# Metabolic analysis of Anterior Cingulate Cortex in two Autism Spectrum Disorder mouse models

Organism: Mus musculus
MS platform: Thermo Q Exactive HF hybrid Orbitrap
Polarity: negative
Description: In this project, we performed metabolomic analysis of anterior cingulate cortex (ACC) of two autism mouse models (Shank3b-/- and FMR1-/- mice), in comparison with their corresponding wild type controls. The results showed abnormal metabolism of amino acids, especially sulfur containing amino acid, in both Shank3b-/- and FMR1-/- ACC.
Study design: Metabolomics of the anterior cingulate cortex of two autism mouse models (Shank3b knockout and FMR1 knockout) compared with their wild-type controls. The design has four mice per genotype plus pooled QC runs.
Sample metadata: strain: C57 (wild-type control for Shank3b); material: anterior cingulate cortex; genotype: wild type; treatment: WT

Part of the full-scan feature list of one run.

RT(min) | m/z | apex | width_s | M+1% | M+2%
1.15 | 174.9473 | 3.7e5 | 3 | - | -
1.15 | 140.9771 | 3.7e5 | 4 | - | -
1.15 | 617.1092 | 3.4e5 | 4 | - | -
1.15 | 199.0019 | 3.3e5 | 3 | - | -
1.15 | 214.9066 | 3.2e5 | 3 | - | -
1.15 | 133.0415 | 3.1e5 | 7 | - | -
1.15 | 311.8860 | 3.0e5 | 3 | - | -
1.15 | 165.0198 | 2.8e5 | 3 | - | -
1.15 | 211.0016 | 2.8e5 | 10 | - | -
1.15 | 249.9668 | 2.6e5 | 3 | - | -
1.15 | 275.1257 | 2.4e5 | 4 | - | -
1.15 | 314.0198 | 2.0e5 | 4 | - | -
1.15 | 263.9823 | 1.9e5 | 3 | - | -
1.15 | 404.0614 | 1.9e5 | 2 | - | -
1.15 | 174.8452 | 1.4e5 | 4 | - | -
1.15 | 256.9514 | 1.1e5 | 3 | - | -
1.16 | 300.0498 | 1.1e6 | 4 | - | -
1.16 | 378.9826 | 9.1e5 | 3 | - | -
1.16 | 158.9259 | 8.7e5 | 4 | - | -
1.16 | 333.0603 | 8.1e5 | 4 | - | -
1.16 | 321.9860 | 7.8e5 | 3 | - | -
1.16 | 475.9906 | 7.3e5 | 3 | - | -
1.16 | 230.0078 | 6.7e5 | 4 | - | -
1.16 | 357.9486 | 6.2e5 | 3 | - | -
1.16 | 247.9717 | 5.9e5 | 4 | - | -
1.16 | 261.9874 | 4.8e5 | 4 | - | -
1.16 | 407.0282 | 4.5e5 | 3 | - | -
1.16 | 337.0427 | 4.0e5 | 3 | - | -
1.16 | 171.0070 | 3.9e5 | 4 | - | -
1.16 | 348.9718 | 3.5e5 | 3 | - | -
1.16 | 288.9504 | 3.3e5 | 2 | - | -
1.16 | 368.0604 | 3.1e5 | 3 | - | -
1.16 | 241.0127 | 2.9e5 | 4 | - | -
1.16 | 258.0392 | 2.9e5 | 3 | - | -
1.16 | 203.0678 | 2.2e5 | 3 | - | -
1.16 | 256.0448 | 2.0e5 | 5 | - | -
1.16 | 322.9828 | 2.0e5 | 5 | - | -
1.16 | 260.0896 | 1.9e5 | 4 | - | -
1.16 | 233.0784 | 1.4e5 | 3 | - | -
1.17 | 188.0570 | 1.1e6 | 5 | - | -
1.17 | 198.9184 | 1.0e6 | 3 | - | -
1.17 | 309.0479 | 1.0e6 | 3 | - | -
1.17 | 613.1420 | 7.3e5 | 5 | - | -
1.17 | 296.0091 | 7.0e5 | 3 | - | -
1.17 | 295.0320 | 6.7e5 | 3 | - | -
1.17 | 273.0389 | 5.7e5 | 4 | - | -
1.17 | 228.0497 | 5.6e5 | 5 | - | -
1.17 | 267.9637 | 5.4e5 | 4 | - | -
1.17 | 214.0341 | 5.3e5 | 4 | - | -
1.17 | 497.9728 | 5.0e5 | 3 | - | -
1.17 | 209.0308 | 3.6e5 | 4 | - | -
1.17 | 447.0639 | 3.2e5 | 4 | - | -
1.17 | 196.0233 | 2.5e5 | 6 | - | -
1.17 | 329.1117 | 2.5e5 | 7 | - | -
1.17 | 228.0647 | 2.4e5 | 4 | - | -
1.17 | 160.0620 | 2.2e5 | 4 | - | -
1.17 | 205.0356 | 2.1e5 | 4 | - | -
1.17 | 311.0981 | 2.0e5 | 3 | - | -
1.17 | 303.0134 | 1.5e5 | 4 | - | -
1.17 | 345.9155 | 1.5e5 | 4 | - | -
1.19 | 287.0093 | 1.1e6 | 4 | - | -
1.19 | 321.0384 | 1.0e6 | 4 | - | -
1.19 | 224.9252 | 1.0e6 | 4 | - | -
1.19 | 413.0345 | 1.0e6 | 5 | 16 | -
1.19 | 303.9615 | 9.6e5 | 4 | - | -
1.19 | 189.9894 | 8.7e5 | 3 | - | -
1.19 | 379.9005 | 8.4e5 | 4 | - | -
1.19 | 277.0390 | 7.8e5 | 3 | - | -
1.19 | 317.0402 | 7.0e5 | 4 | - | -
1.19 | 281.9794 | 6.6e5 | 5 | - | -
1.19 | 184.0023 | 6.4e5 | 7 | - | -
1.19 | 611.1468 | 6.0e5 | 5 | - | -
1.19 | 225.9873 | 5.8e5 | 4 | - | -
1.19 | 156.9258 | 5.7e5 | 4 | - | -
1.19 | 211.9299 | 5.3e5 | 4 | - | -
1.19 | 219.9791 | 4.9e5 | 5 | - | -
1.19 | 331.0562 | 4.8e5 | 4 | - | -
1.19 | 323.0794 | 4.3e5 | 4 | - | -
1.19 | 222.0156 | 3.8e5 | 7 | - | -
1.19 | 189.8644 | 3.5e5 | 4 | - | -
1.19 | 226.9223 | 3.5e5 | 4 | - | -
1.19 | 428.9767 | 3.4e5 | 4 | - | -
1.19 | 250.0318 | 3.3e5 | 7 | - | -
1.19 | 218.0677 | 3.3e5 | 4 | - | -
1.19 | 210.9319 | 3.3e5 | 4 | - | -
1.19 | 312.9650 | 2.3e5 | 4 | - | -
1.19 | 117.0198 | 2.1e5 | 9 | - | -
1.19 | 302.2917 | 1.9e5 | 8 | - | -
1.19 | 274.1053 | 1.9e5 | 4 | - | -
1.19 | 245.9718 | 1.9e5 | 6 | - | -
1.19 | 133.0277 | 1.7e5 | 4 | - | -
1.19 | 587.0307 | 1.7e5 | 6 | - | -
1.19 | 122.9858 | 1.5e5 | 5 | - | -
1.20 | 131.0467 | 1.1e6 | 5 | - | -
1.20 | 390.9644 | 1.0e6 | 4 | - | -
1.20 | 165.0410 | 9.7e5 | 4 | - | -
1.20 | 406.9387 | 9.3e5 | 3 | - | -
1.20 | 330.9996 | 9.3e5 | 4 | - | -
1.20 | 315.0255 | 9.2e5 | 4 | - | -
1.20 | 273.0007 | 9.0e5 | 4 | - | -
